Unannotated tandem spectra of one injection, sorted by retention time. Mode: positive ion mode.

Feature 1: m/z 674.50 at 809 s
BEGIN PEAKS
* 204.0842 27
* 299.1365 23
* 355.0797 20
* 366.1416 40
* 482.2949 20
* 629.2601 36
* 637.2044 96
* 638.2168 32
* 639.2060 20
* 645.2317 21
* 651.2894 36
* 651.3492 28
* 652.2211 20
* 653.2355 34
* 655.2166 52
* 657.2317 100
* 658.2302 34
* 661.4216 26
* 665.3378 28
* 669.2054 47
* 670.3100 22
* 671.2204 29
END PEAKS

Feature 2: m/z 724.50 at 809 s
BEGIN PEAKS
* 120.0815 49
* 159.0930 50
* 667.2180 34
* 675.3141 39
* 701.3812 33
* 702.3616 42
* 703.2082 100
* 704.3818 41
* 705.3296 56
* 706.3822 46
* 706.7487 39
* 707.3408 46
* 708.1866 39
* 708.4188 35
* 709.3544 35
* 713.2515 33
* 715.2178 33
* 715.2950 52
* 717.3619 37
* 719.2972 34
* 720.4240 34
* 722.1921 37
END PEAKS

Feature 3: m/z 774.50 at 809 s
BEGIN PEAKS
* 70.0648 40
* 86.0960 64
* 120.0795 100
* 129.1012 77
* 159.0913 70
* 235.1070 32
* 684.3590 33
* 706.8452 33
* 752.4001 40
* 754.2582 37
* 757.3371 35
* 759.2367 35
* 761.3846 48
* 761.4904 36
* 762.1406 35
* 762.3122 34
* 762.9050 59
* 763.3960 38
* 764.3764 40
* 766.2163 34
* 772.4485 35
END PEAKS

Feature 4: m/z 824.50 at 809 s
BEGIN PEAKS
* 70.0640 39
* 86.0954 67
* 120.0793 100
* 129.1013 67
* 130.0581 44
* 136.0747 40
* 159.0907 76
* 416.2132 49
* 719.3744 45
* 763.4136 45
* 803.2970 92
* 804.3049 45
* 805.4869 47
* 805.6104 40
* 805.7579 52
* 807.5449 48
* 809.3002 46
* 809.4344 43
* 810.9484 45
* 815.4216 41
* 819.2770 50
* 822.4328 39
END PEAKS

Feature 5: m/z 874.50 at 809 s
BEGIN PEAKS
* 86.0951 46
* 120.0789 100
* 129.0996 84
* 159.0909 66
* 204.0858 39
* 217.0844 38
* 416.2106 45
* 844.9543 33
* 853.0862 48
* 853.2719 60
* 854.3818 87
* 854.6505 34
* 854.8705 37
* 855.6360 47
* 855.8089 37
* 856.7564 39
* 856.8193 40
* 857.4706 32
* 857.9773 37
* 861.2921 38
* 864.2228 44
* 869.4728 38
END PEAKS

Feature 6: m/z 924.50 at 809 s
BEGIN PEAKS
* 86.0948 29
* 120.0801 36
* 129.0999 29
* 138.0544 32
* 204.0862 40
* 274.0901 32
* 366.1388 72
* 657.2339 51
* 908.0416 83
* 909.2873 79
* 909.4526 51
* 909.6375 29
* 910.1151 29
* 910.5700 36
* 910.6801 100
* 910.8918 27
* 911.9384 45
* 912.1547 70
* 912.5052 34
* 912.7657 39
* 918.4607 30
* 921.9650 32
END PEAKS

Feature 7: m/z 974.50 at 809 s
BEGIN PEAKS
* 120.0777 50
* 138.0542 43
* 204.0851 73
* 274.0895 45
* 366.1369 99
* 416.2096 90
* 657.2288 89
* 956.9824 46
* 969.3967 47
* 969.8372 38
* 970.2852 38
* 970.5363 100
* 970.7007 42
* 970.8240 59
* 971.2967 35
* 971.4052 48
* 971.8164 35
* 972.0192 82
* 972.1467 77
* 972.2687 35
* 972.5127 54
END PEAKS

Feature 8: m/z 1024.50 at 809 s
BEGIN PEAKS
* 138.0545 36
* 204.0864 64
* 274.0933 37
* 366.1396 89
* 657.2347 92
* 1004.3716 42
* 1005.1825 65
* 1005.3680 44
* 1006.1454 56
* 1006.5925 36
* 1006.6535 43
* 1006.8009 100
* 1006.9697 37
* 1007.4977 52
* 1007.8409 39
* 1008.0681 47
* 1008.1983 66
* 1008.3143 41
* 1009.0229 35
* 1009.5934 56
* 1009.7614 54
* 1010.4985 38
END PEAKS

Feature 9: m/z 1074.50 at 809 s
BEGIN PEAKS
* 138.0541 26
* 204.0866 48
* 274.0927 30
* 366.1405 100
* 657.2441 65
* 658.2303 36
* 1042.2543 25
* 1052.0472 31
* 1053.5404 29
* 1054.0573 24
* 1054.7855 26
* 1057.5421 30
* 1061.7665 23
* 1062.9459 29
* 1063.2273 23
* 1066.9573 25
* 1068.7200 26
* 1069.6471 24
END PEAKS

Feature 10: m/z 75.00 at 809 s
BEGIN PEAKS
* 53.0018 15
* 53.0397 6
* 54.0015 7
* 59.0494 100
* 60.0505 14
* 61.0305 14
* 67.0553 5
* 69.0440 12
* 70.0656 11
* 72.0829 9
* 73.0668 5
END PEAKS

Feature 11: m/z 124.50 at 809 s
BEGIN PEAKS
* 58.0356 12
* 58.0656 31
* 59.0476 67
* 59.0707 17
* 61.0287 27
* 65.0379 51
* 70.0629 11
* 72.0794 27
* 73.0648 13
* 77.0380 29
* 78.0363 11
* 81.0711 15
* 84.9596 14
* 91.0533 48
* 92.0561 12
* 106.0604 18
* 107.0795 13
* 109.0105 12
* 114.0929 21
* 118.0847 100
* 119.0867 14
* 121.0269 23
END PEAKS

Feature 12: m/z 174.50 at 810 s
BEGIN PEAKS
* 55.0530 30
* 73.0644 27
* 89.0594 30
* 93.0664 26
* 105.0309 25
* 107.0486 38
* 115.0542 31
* 121.0999 25
* 128.0582 31
* 130.0710 33
* 133.1021 27
* 135.0452 42
* 135.1154 44
* 141.9584 42
* 144.0652 27
* 149.0225 100
* 153.0917 43
* 158.0946 35
* 162.1063 67
* 163.0394 29
* 165.0704 32
* 170.0948 54
END PEAKS

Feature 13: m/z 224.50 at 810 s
BEGIN PEAKS
* 55.0529 37
* 67.0534 39
* 69.0689 22
* 79.0536 12
* 81.0689 36
* 83.0841 22
* 93.0698 15
* 95.0845 95
* 97.0990 16
* 109.0994 45
* 119.0837 18
* 133.1023 27
* 135.1201 17
* 137.0969 13
* 147.1162 18
* 149.0231 29
* 151.1485 19
* 159.0648 12
* 175.1481 100
* 193.1594 59
* 205.1609 26
* 211.1671 56
END PEAKS

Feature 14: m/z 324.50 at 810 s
BEGIN PEAKS
* 173.0701 15
* 195.0629 11
* 228.2101 14
* 230.0347 100
* 231.0430 94
* 232.0371 44
* 233.0387 36
* 246.0278 14
* 255.1218 17
* 260.0446 99
* 261.0535 85
* 262.0473 39
* 263.0504 26
* 266.0125 48
* 268.0098 31
* 283.1712 11
* 294.0067 16
* 296.0245 16
* 312.0216 13
* 315.1468 22
* 318.2811 11
* 320.2989 17
END PEAKS

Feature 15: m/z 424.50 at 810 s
BEGIN PEAKS
* 135.0809 9
* 179.1078 21
* 223.1328 32
* 269.2107 11
* 295.1032 6
* 309.2645 10
* 321.2583 6
* 323.2766 9
* 329.2517 9
* 339.2708 12
* 340.2764 10
* 355.2660 11
* 373.2785 7
* 384.0811 8
* 402.2944 9
* 411.2130 9
* 413.2919 7
* 414.2998 100
* 415.3023 45
* 416.3131 26
* 417.3256 14
* 422.2462 7
END PEAKS

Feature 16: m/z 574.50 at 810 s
BEGIN PEAKS
* 207.1122 8
* 341.1098 15
* 357.2790 100
* 358.2798 24
* 359.1220 26
* 360.1252 9
* 375.2921 9
* 381.1036 12
* 454.2916 8
* 466.2371 9
* 470.2655 20
* 511.1937 20
* 512.1982 7
* 529.2092 28
* 530.2137 12
* 533.3089 17
* 547.2166 11
* 551.3162 7
* 565.2303 43
* 566.2294 14
* 567.2420 8
* 569.3328 10
END PEAKS

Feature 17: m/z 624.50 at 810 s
BEGIN PEAKS
* 299.1373 25
* 355.0681 21
* 397.0797 84
* 398.0793 20
* 416.3148 53
* 417.3176 16
* 434.3257 16
* 581.2336 44
* 599.2457 61
* 600.2558 26
* 601.2687 15
* 603.1810 62
* 604.1918 18
* 606.1844 25
* 607.2872 100
* 608.2913 38
* 609.2889 21
* 610.1829 23
* 611.1812 18
* 612.1774 15
* 617.2593 60
* 618.2695 18
END PEAKS

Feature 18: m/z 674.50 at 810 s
BEGIN PEAKS
* 204.0827 23
* 355.0753 20
* 429.0837 22
* 464.2786 24
* 629.2446 21
* 637.2050 91
* 638.2039 47
* 645.2418 20
* 651.2663 28
* 651.3239 57
* 652.3528 26
* 655.2126 38
* 656.2451 21
* 657.2325 100
* 658.2330 42
* 660.2791 32
* 661.2985 24
* 666.3141 25
* 668.2289 21
* 668.3812 28
* 669.1893 73
* 671.2142 20
END PEAKS

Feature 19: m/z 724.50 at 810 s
BEGIN PEAKS
* 120.0812 45
* 159.0908 47
* 217.0816 31
* 559.2928 28
* 683.2092 31
* 701.2823 46
* 703.2144 72
* 704.1870 39
* 705.3143 45
* 706.3700 47
* 707.3275 38
* 707.4155 43
* 709.1426 28
* 709.3810 31
* 710.3688 49
* 711.3913 28
* 712.2900 37
* 714.1754 30
* 715.3127 100
* 719.2252 39
* 719.3776 31
* 720.1925 29
END PEAKS

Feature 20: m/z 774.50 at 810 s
BEGIN PEAKS
* 70.0654 40
* 86.0969 68
* 120.0807 100
* 129.1013 54
* 159.0934 58
* 584.3298 39
* 644.1343 39
* 692.3807 43
* 704.3725 37
* 720.3864 46
* 758.2419 37
* 759.2383 41
* 760.0132 37
* 760.9376 39
* 761.3906 44
* 761.4879 42
* 762.4268 45
* 762.8972 79
* 763.4016 60
* 765.1982 59
* 768.3556 39
* 770.4233 37
END PEAKS

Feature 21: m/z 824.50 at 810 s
BEGIN PEAKS
* 70.0646 33
* 86.0949 55
* 120.0796 100
* 129.1004 67
* 130.0627 32
* 136.0721 35
* 159.0904 77
* 217.0797 36
* 416.2127 32
* 657.2341 46
* 719.3721 32
* 762.9026 52
* 803.2997 68
* 805.5082 41
* 805.6055 38
* 806.7210 39
* 809.2703 36
* 809.4070 32
* 811.3603 55
* 815.4033 49
* 817.1243 39
* 819.4237 42
END PEAKS

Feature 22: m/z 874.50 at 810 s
BEGIN PEAKS
* 70.0645 53
* 86.0955 68
* 120.0803 100
* 129.1012 73
* 159.0910 74
* 366.1393 56
* 416.2143 49
* 719.3745 50
* 763.4061 50
* 815.4611 56
* 852.7061 52
* 852.9299 53
* 853.0830 67
* 853.2343 62
* 854.2054 49
* 854.3134 50
* 855.5229 57
* 856.9119 70
* 857.9318 79
* 858.1735 53
* 859.5120 52
* 871.8006 49
END PEAKS

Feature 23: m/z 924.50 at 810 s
BEGIN PEAKS
* 86.0951 50
* 120.0794 78
* 159.0898 50
* 204.0851 79
* 366.1416 100
* 657.2407 62
* 908.0034 61
* 908.2396 48
* 909.2256 81
* 909.3826 86
* 909.5419 64
* 909.6676 58
* 910.2637 61
* 910.4525 73
* 910.6464 55
* 910.7296 50
* 911.9900 69
* 912.0865 65
* 912.2193 54
* 913.2007 49
* 913.4663 70
* 917.1146 52
END PEAKS

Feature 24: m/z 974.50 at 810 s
BEGIN PEAKS
* 120.0815 32
* 138.0548 29
* 168.0635 27
* 204.0868 45
* 274.0926 36
* 366.1383 73
* 416.2135 49
* 657.2333 71
* 702.3502 25
* 958.7785 25
* 969.2602 23
* 970.1716 26
* 970.2875 23
* 970.5958 56
* 970.7422 39
* 970.8699 24
* 972.0098 100
* 972.1508 50
END PEAKS

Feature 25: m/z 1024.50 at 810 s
BEGIN PEAKS
* 138.0526 37
* 204.0846 59
* 366.1364 100
* 657.2300 96
* 1002.5621 39
* 1005.0566 38
* 1005.1826 77
* 1006.1599 36
* 1006.5564 41
* 1006.7614 99
* 1006.9544 44
* 1007.9901 52
* 1008.1175 48
* 1008.2992 36
* 1008.5939 33
* 1009.5692 70
* 1009.7108 39
* 1010.3912 34
* 1010.8934 38
* 1011.1236 35
* 1011.8375 48
* 1014.1566 35
END PEAKS

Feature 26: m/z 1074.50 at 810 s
BEGIN PEAKS
* 138.0542 25
* 204.0861 55
* 274.0911 29
* 366.1407 100
* 657.2365 96
* 1051.0656 26
* 1057.5226 26
* 1059.4337 25
* 1060.6803 25
* 1062.9579 38
* 1069.0110 33
END PEAKS

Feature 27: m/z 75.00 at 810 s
BEGIN PEAKS
* 51.0213 4
* 53.0019 14
* 53.0358 5
* 56.0485 9
* 58.0643 9
* 59.0478 100
* 61.0263 9
* 63.0287 4
* 65.0351 5
* 67.0537 5
* 68.0472 6
* 69.0399 5
* 72.0805 6
END PEAKS

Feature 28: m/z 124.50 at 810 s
BEGIN PEAKS
* 58.0634 71
* 59.0474 47
* 59.0739 9
* 65.0371 21
* 70.0637 9
* 72.0810 11
* 73.0642 17
* 77.0378 13
* 79.0532 16
* 84.0808 9
* 84.9595 11
* 89.0562 7
* 91.0503 16
* 92.0483 7
* 94.0665 7
* 100.0737 7
* 106.0639 15
* 107.0696 17
* 108.0783 28
* 116.0625 10
* 118.0831 100
* 121.0296 25
END PEAKS

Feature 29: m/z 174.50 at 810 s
BEGIN PEAKS
* 67.0540 31
* 69.0698 34
* 73.0677 35
* 79.0550 39
* 81.0688 32
* 93.0664 38
* 115.0532 46
* 121.0308 31
* 128.0647 28
* 133.1029 40
* 135.0456 88
* 135.0888 30
* 135.1217 40
* 149.0255 100
* 149.0930 36
* 150.0290 32
* 152.1438 32
* 154.0842 32
* 162.1213 37
* 163.0369 34
* 169.0822 47
* 170.0979 98
END PEAKS

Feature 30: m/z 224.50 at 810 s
BEGIN PEAKS
* 55.0542 42
* 67.0540 45
* 69.0696 22
* 81.0693 41
* 83.0857 23
* 93.0696 14
* 95.0859 85
* 97.1018 17
* 109.1015 48
* 119.0851 16
* 123.1157 16
* 133.1019 28
* 135.1192 13
* 147.1177 21
* 149.0234 24
* 151.1509 20
* 175.1487 100
* 176.1544 13
* 193.1605 68
* 205.1597 27
* 210.1904 11
* 211.1680 49
END PEAKS

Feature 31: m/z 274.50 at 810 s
BEGIN PEAKS
* 57.0708 3
* 121.0297 5
* 149.0235 100
* 150.0284 11
* 163.1489 5
* 167.0349 4
* 205.0840 6
* 205.1612 3
* 223.1684 7
* 229.1419 3
* 234.1872 4
* 250.1792 6
* 251.1827 3
* 255.1733 6
* 259.1749 4
* 264.0224 5
* 266.0257 3
* 266.1525 16
* 267.1486 3
END PEAKS

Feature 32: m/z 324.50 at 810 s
BEGIN PEAKS
* 173.0664 13
* 199.1655 11
* 230.0358 80
* 231.0419 100
* 232.0339 56
* 233.0377 36
* 234.0470 11
* 240.2287 19
* 246.0305 12
* 255.1217 16
* 260.0437 100
* 261.0523 91
* 262.0473 43
* 263.0510 34
* 266.0091 31
* 268.0087 20
* 294.0141 15
* 296.0233 18
* 297.1187 12
* 312.0205 18
* 314.0113 12
* 315.1456 22
END PEAKS

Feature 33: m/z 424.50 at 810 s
BEGIN PEAKS
* 135.0785 8
* 177.1317 7
* 179.1064 18
* 207.0331 6
* 223.1327 20
* 269.2096 7
* 295.1003 7
* 309.2551 8
* 321.2560 10
* 332.1740 6
* 339.2646 11
* 353.2394 6
* 355.2603 8
* 384.0761 6
* 407.2111 7
* 414.2966 100
* 415.2965 39
* 416.3153 36
* 417.1817 6
* 417.3069 9
* 421.2228 7
* 422.2501 12
END PEAKS

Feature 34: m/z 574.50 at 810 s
BEGIN PEAKS
* 341.1107 19
* 357.2797 100
* 358.2841 17
* 359.1239 31
* 375.2913 17
* 381.1021 11
* 454.2907 8
* 466.2344 13
* 467.2188 11
* 470.2671 24
* 471.2679 8
* 511.1928 22
* 512.2029 8
* 529.2055 31
* 530.2169 11
* 533.3118 21
* 534.3191 8
* 547.2150 12
* 551.3207 9
* 565.2300 49
* 566.2344 18
* 569.3290 14
END PEAKS

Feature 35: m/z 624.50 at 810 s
BEGIN PEAKS
* 299.1346 20
* 355.0640 21
* 397.0781 85
* 398.0810 24
* 416.3125 75
* 417.3159 21
* 434.3245 30
* 581.2295 19
* 599.2471 68
* 600.2518 24
* 601.2615 22
* 603.1795 39
* 604.1869 19
* 606.1893 16
* 607.2835 100
* 608.2941 40
* 609.2911 20
* 610.1774 47
* 610.3642 24
* 611.1714 23
* 617.2573 44
* 618.2582 19
END PEAKS

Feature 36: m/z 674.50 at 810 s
BEGIN PEAKS
* 204.0873 23
* 429.0919 28
* 443.1707 23
* 482.2903 36
* 500.3088 25
* 637.2058 100
* 638.2092 39
* 651.2728 28
* 651.3406 63
* 653.2184 25
* 653.3479 34
* 655.2168 49
* 656.2090 25
* 657.2438 41
* 660.3221 23
* 662.3487 23
* 663.3104 31
* 665.2531 44
* 665.3411 37
* 667.3216 24
* 669.2036 55
* 671.2150 41
END PEAKS

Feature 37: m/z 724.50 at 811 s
BEGIN PEAKS
* 120.0812 63
* 159.0927 82
* 568.3717 63
* 627.3219 60
* 675.2916 57
* 699.3773 72
* 701.3817 64
* 702.3734 60
* 703.2334 82
* 703.3286 70
* 704.2004 91
* 704.4144 60
* 705.3148 87
* 706.4391 81
* 707.4039 56
* 710.3823 60
* 714.2701 63
* 715.2766 100
* 715.3304 67
* 719.4575 69
* 721.2184 71
* 722.1852 56
END PEAKS

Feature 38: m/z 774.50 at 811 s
BEGIN PEAKS
* 70.0637 49
* 86.0949 68
* 120.0783 100
* 129.1001 54
* 130.0615 33
* 159.0900 68
* 233.1258 40
* 741.2016 31
* 752.4176 37
* 753.3649 36
* 758.2230 44
* 758.3690 47
* 759.2134 30
* 761.4393 36
* 761.9694 43
* 762.8890 41
* 763.4128 35
* 763.9161 36
* 768.3920 38
* 769.4053 37
END PEAKS

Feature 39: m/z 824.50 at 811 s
BEGIN PEAKS
* 70.0658 41
* 86.0969 62
* 120.0811 100
* 129.1027 80
* 136.0772 44
* 159.0920 85
* 217.0816 44
* 416.2126 44
* 719.3873 40
* 763.4000 42
* 803.2967 71
* 804.2965 56
* 804.4553 54
* 805.5914 39
* 806.3599 61
* 807.4948 37
* 808.3625 50
* 809.1923 44
* 809.3493 40
* 812.4219 42
* 814.9342 46
* 820.2601 39
END PEAKS

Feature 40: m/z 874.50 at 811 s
BEGIN PEAKS
* 86.0940 61
* 120.0801 100
* 129.1014 74
* 136.0769 44
* 159.0912 75
* 204.0882 58
* 274.0937 42
* 366.1366 52
* 657.2446 44
* 832.4600 43
* 852.9617 54
* 854.3611 72
* 855.4247 63
* 855.5712 43
* 856.7560 43
* 858.2486 50
* 859.1537 48
* 859.4412 46
* 859.9294 51
* 860.4689 52
* 863.9727 54
* 865.4189 49
END PEAKS

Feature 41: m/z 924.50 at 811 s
BEGIN PEAKS
* 120.0802 51
* 138.0554 29
* 159.0899 38
* 204.0851 51
* 274.0891 31
* 366.1360 72
* 657.2346 59
* 905.1557 29
* 907.9802 31
* 908.0923 28
* 908.1879 43
* 909.3179 100
* 909.4805 30
* 910.5089 30
* 910.6346 49
* 910.7935 54
* 911.6259 29
* 913.2170 36
* 913.4890 43
* 914.1163 37
* 916.4948 35
* 922.1912 28
END PEAKS

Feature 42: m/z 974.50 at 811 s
BEGIN PEAKS
* 120.0810 34
* 138.0530 28
* 168.0650 25
* 204.0866 47
* 274.0923 35
* 288.1546 25
* 366.1386 73
* 416.2127 71
* 657.2349 62
* 962.5457 30
* 967.7328 24
* 969.1740 25
* 970.3896 25
* 970.5914 80
* 970.7875 49
* 971.2938 35
* 971.5333 25
* 971.8893 53
* 972.0586 100
* 972.2615 27
* 972.8995 37
* 974.5077 27
END PEAKS

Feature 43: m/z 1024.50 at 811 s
BEGIN PEAKS
* 204.0854 44
* 274.0892 32
* 366.1384 74
* 657.2278 69
* 1003.3759 33
* 1004.9561 29
* 1005.2501 94
* 1005.5385 39
* 1006.2981 34
* 1006.5085 41
* 1006.6966 100
* 1006.8535 75
* 1007.2228 33
* 1007.4633 36
* 1008.0507 39
* 1008.1603 48
* 1008.3596 31
* 1009.5749 94
* 1010.8332 47
* 1011.0610 47
* 1013.4127 31
* 1020.5199 34
END PEAKS

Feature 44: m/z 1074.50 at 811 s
BEGIN PEAKS
* 138.0549 29
* 204.0875 66
* 274.0941 43
* 288.1558 30
* 366.1405 92
* 657.2344 100
* 1051.1091 30
* 1051.4695 31
* 1057.3899 36
* 1062.5793 34
* 1065.2000 38
* 1067.9065 27
* 1068.2208 34
END PEAKS

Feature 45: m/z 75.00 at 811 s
BEGIN PEAKS
* 53.0027 8
* 53.0387 6
* 54.0366 7
* 55.0543 5
* 56.0468 5
* 58.0684 5
* 59.0490 100
* 60.0774 5
* 61.0342 13
* 65.0355 3
* 67.0556 5
* 69.0440 22
* 73.0666 6
END PEAKS

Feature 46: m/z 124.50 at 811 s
BEGIN PEAKS
* 51.0223 11
* 55.0550 9
* 58.0649 50
* 59.0484 48
* 59.0741 11
* 60.0445 11
* 65.0386 27
* 67.0492 11
* 69.0674 9
* 70.0622 10
* 72.0441 10
* 73.0635 11
* 77.0377 16
* 81.0678 16
* 93.0352 12
* 93.0660 18
* 100.0751 13
* 109.0789 13
* 115.0536 10
* 118.0858 100
* 121.0301 10
* 122.0859 12
END PEAKS

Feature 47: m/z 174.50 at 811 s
BEGIN PEAKS
* 73.0660 32
* 77.0384 52
* 81.0703 43
* 93.0647 64
* 105.0716 34
* 115.0580 35
* 123.1188 52
* 130.0726 36
* 133.1031 54
* 135.0491 40
* 135.0958 53
* 136.0779 33
* 149.0250 100
* 152.1476 33
* 157.1100 37
* 158.0970 35
* 161.1045 46
* 162.1167 74
* 163.0406 42
* 163.0791 38
* 163.1116 48
* 170.0982 61
END PEAKS

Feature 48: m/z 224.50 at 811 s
BEGIN PEAKS
* 55.0531 23
* 67.0532 37
* 69.0681 19
* 81.0687 32
* 83.0843 22
* 95.0840 67
* 97.0994 12
* 109.0995 40
* 119.0848 14
* 133.0989 31
* 137.0951 14
* 147.1153 18
* 149.0215 21
* 149.1302 14
* 151.1439 23
* 159.0675 11
* 175.1459 100
* 176.1494 19
* 193.1570 72
* 194.1604 20
* 205.1556 22
* 211.1687 55
END PEAKS

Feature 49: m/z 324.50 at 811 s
BEGIN PEAKS
* 230.0373 69
* 231.0419 81
* 232.0363 60
* 233.0405 39
* 240.2316 44
* 241.2365 11
* 255.1197 12
* 260.0474 63
* 261.0521 100
* 262.0453 34
* 263.0512 24
* 266.0124 28
* 268.0085 20
* 283.1733 17
* 294.0033 14
* 296.0136 27
* 296.2225 12
* 312.0198 11
* 313.1454 11
* 315.1404 19
* 318.2772 11
* 320.2940 19
END PEAKS

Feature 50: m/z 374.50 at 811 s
BEGIN PEAKS
* 135.0773 23
* 149.0217 78
* 179.1074 56
* 223.1324 28
* 266.9965 38
* 335.2635 22
* 352.2234 22
* 353.2165 22
* 354.2422 25
* 355.0680 47
* 355.2632 28
* 356.0700 21
* 357.1454 31
* 357.2754 100
* 358.2824 29
* 363.2161 28
* 365.1573 26
* 367.1875 41
* 368.2085 20
* 369.2016 34
* 370.2396 23
* 371.0914 25
END PEAKS

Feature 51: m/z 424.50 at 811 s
BEGIN PEAKS
* 85.0270 9
* 135.0799 12
* 179.1072 23
* 201.1638 7
* 215.1774 7
* 221.0847 6
* 223.1331 26
* 269.2133 10
* 309.2555 11
* 319.2404 8
* 321.2580 8
* 323.2740 7
* 327.2316 6
* 339.2702 12
* 340.2704 7
* 341.2841 7
* 355.2598 13
* 384.0767 8
* 412.2953 8
* 414.3018 100
* 415.3079 26
* 416.3131 35
END PEAKS

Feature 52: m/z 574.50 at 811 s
BEGIN PEAKS
* 207.1127 8
* 339.2672 7
* 341.1114 14
* 357.2779 100
* 358.2787 28
* 359.1212 19
* 375.2922 14
* 381.1050 8
* 454.2945 7
* 464.1987 9
* 466.2265 8
* 470.2625 31
* 471.2729 9
* 511.1911 17
* 529.2126 24
* 533.3134 18
* 547.2176 7
* 551.3209 9
* 552.3267 10
* 565.2275 38
* 566.2308 15
* 569.3221 9
END PEAKS

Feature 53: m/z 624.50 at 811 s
BEGIN PEAKS
* 299.1376 19
* 355.0694 22
* 397.0801 83
* 398.0841 23
* 416.3143 66
* 417.3203 22
* 434.3275 20
* 581.2403 21
* 599.2496 52
* 600.2502 19
* 603.1828 50
* 604.1864 17
* 606.1887 17
* 607.2865 100
* 608.2910 44
* 609.2795 20
* 610.1838 28
* 610.3527 18
* 611.1788 15
* 612.1819 16
* 617.2596 45
* 618.2657 20
END PEAKS

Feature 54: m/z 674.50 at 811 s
BEGIN PEAKS
* 366.1395 43
* 464.2768 25
* 482.2909 36
* 500.3016 33
* 529.2056 26
* 637.2053 100
* 638.2011 48
* 639.1897 33
* 640.2094 24
* 645.2350 29
* 646.2427 39
* 651.3415 64
* 655.2202 59
* 657.2403 96
* 658.2354 46
* 658.4109 29
* 659.2825 27
* 663.3016 26
* 665.2733 50
* 669.1961 65
* 670.2896 28
* 671.2020 46
END PEAKS

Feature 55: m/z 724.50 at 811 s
BEGIN PEAKS
* 120.0793 39
* 628.1498 39
* 645.1183 38
* 667.2302 63
* 675.2943 44
* 684.3491 38
* 699.2894 44
* 702.3737 46
* 703.1983 76
* 703.2939 46
* 704.3592 100
* 706.3688 45
* 707.3389 53
* 708.2382 48
* 708.3801 41
* 709.3746 46
* 712.3275 38
* 713.2551 41
* 715.2905 94
* 716.3090 56
* 718.3461 58
* 720.3127 45
END PEAKS

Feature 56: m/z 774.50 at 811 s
BEGIN PEAKS
* 70.0643 42
* 86.0950 49
* 120.0788 82
* 129.1015 63
* 159.0886 75
* 240.1320 34
* 706.3503 32
* 741.1436 31
* 749.9017 37
* 751.4217 45
* 755.2669 34
* 755.4145 55
* 758.2057 40
* 759.1792 32
* 759.2289 38
* 759.9125 38
* 760.2202 37
* 760.8718 32
* 762.8937 52
* 763.2402 38
* 763.4014 100
* 763.8907 50
END PEAKS

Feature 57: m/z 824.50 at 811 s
BEGIN PEAKS
* 70.0644 34
* 86.0949 79
* 120.0787 100
* 129.1006 71
* 159.0905 88
* 231.1110 35
* 274.0890 37
* 416.2064 35
* 684.3573 50
* 719.3773 37
* 763.3936 36
* 791.4232 38
* 803.2979 77
* 803.4377 36
* 804.4445 47
* 807.4498 53
* 807.7025 35
* 811.3922 56
* 812.3337 37
* 815.4319 50
* 816.4639 35
* 819.4512 47
END PEAKS

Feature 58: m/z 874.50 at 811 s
BEGIN PEAKS
* 86.0949 60
* 120.0794 100
* 129.1001 68
* 136.0741 48
* 159.0897 75
* 204.0848 46
* 366.1327 51
* 657.2416 53
* 762.8929 43
* 852.7886 48
* 852.9572 43
* 853.0834 44
* 854.3096 71
* 854.4501 46
* 855.1528 65
* 855.4374 61
* 855.5848 64
* 856.7933 50
* 859.4615 44
* 863.9803 65
* 868.4590 43
* 869.4750 48
END PEAKS

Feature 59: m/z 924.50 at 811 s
BEGIN PEAKS
* 120.0786 66
* 129.0996 53
* 138.0541 45
* 204.0852 66
* 274.0883 55
* 366.1350 98
* 657.2308 94
* 908.0367 100
* 909.2695 58
* 909.3710 59
* 909.4657 49
* 910.6227 48
* 910.7141 47
* 910.8189 62
* 911.9775 63
* 913.5521 55
* 914.6309 45
* 915.9745 45
* 916.1615 47
* 916.4630 65
* 917.4961 56
* 924.4869 48
END PEAKS

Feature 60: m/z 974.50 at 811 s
BEGIN PEAKS
* 120.0804 46
* 138.0556 36
* 204.0853 54
* 274.0907 40
* 366.1393 82
* 416.2152 57
* 657.2312 72
* 963.7645 33
* 968.2766 35
* 969.0925 40
* 970.1589 31
* 970.3708 39
* 970.5351 57
* 970.6217 39
* 970.7107 36
* 971.5192 35
* 971.8008 34
* 971.9698 100
* 972.2190 62
* 972.6198 36
* 972.8247 43
* 974.5007 33
END PEAKS

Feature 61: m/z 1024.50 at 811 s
BEGIN PEAKS
* 204.0869 67
* 274.0904 49
* 366.1385 100
* 657.2393 99
* 1003.2398 59
* 1003.5195 39
* 1005.0352 57
* 1005.2097 47
* 1005.3519 45
* 1006.6559 64
* 1006.7462 41
* 1006.8420 53
* 1007.4617 50
* 1007.6180 47
* 1008.1500 61
* 1008.4411 40
* 1009.4383 44
* 1009.6924 78
* 1010.0235 46
* 1011.1354 72
* 1015.0027 44
* 1016.5325 39
END PEAKS

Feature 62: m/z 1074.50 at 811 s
BEGIN PEAKS
* 204.0876 50
* 274.0880 31
* 366.1387 100
* 657.2302 95
* 658.2479 32
* 1051.4227 45
* 1060.7927 34
* 1061.4709 26
* 1062.1525 27
* 1062.5706 27
* 1063.5317 29
* 1066.8396 33
* 1067.5697 29
* 1070.5786 33
* 1072.2836 32
END PEAKS

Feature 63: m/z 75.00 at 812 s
BEGIN PEAKS
* 51.0235 5
* 51.9958 5
* 53.0019 12
* 53.0379 18
* 59.0491 100
* 60.0792 7
* 61.0308 12
* 65.0370 5
* 67.0548 4
* 69.0402 20
* 70.0642 6
* 73.0618 6
END PEAKS

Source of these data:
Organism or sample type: Homo sapiens
Instrument: TripleTOF 5600+
Method: SWATH positive mode
Material: serum
Clinical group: NASH with hepatocellular carcinoma
Title: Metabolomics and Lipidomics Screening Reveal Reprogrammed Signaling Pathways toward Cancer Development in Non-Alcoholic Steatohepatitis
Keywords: NASH, HCC, Cancer, Metabolomics
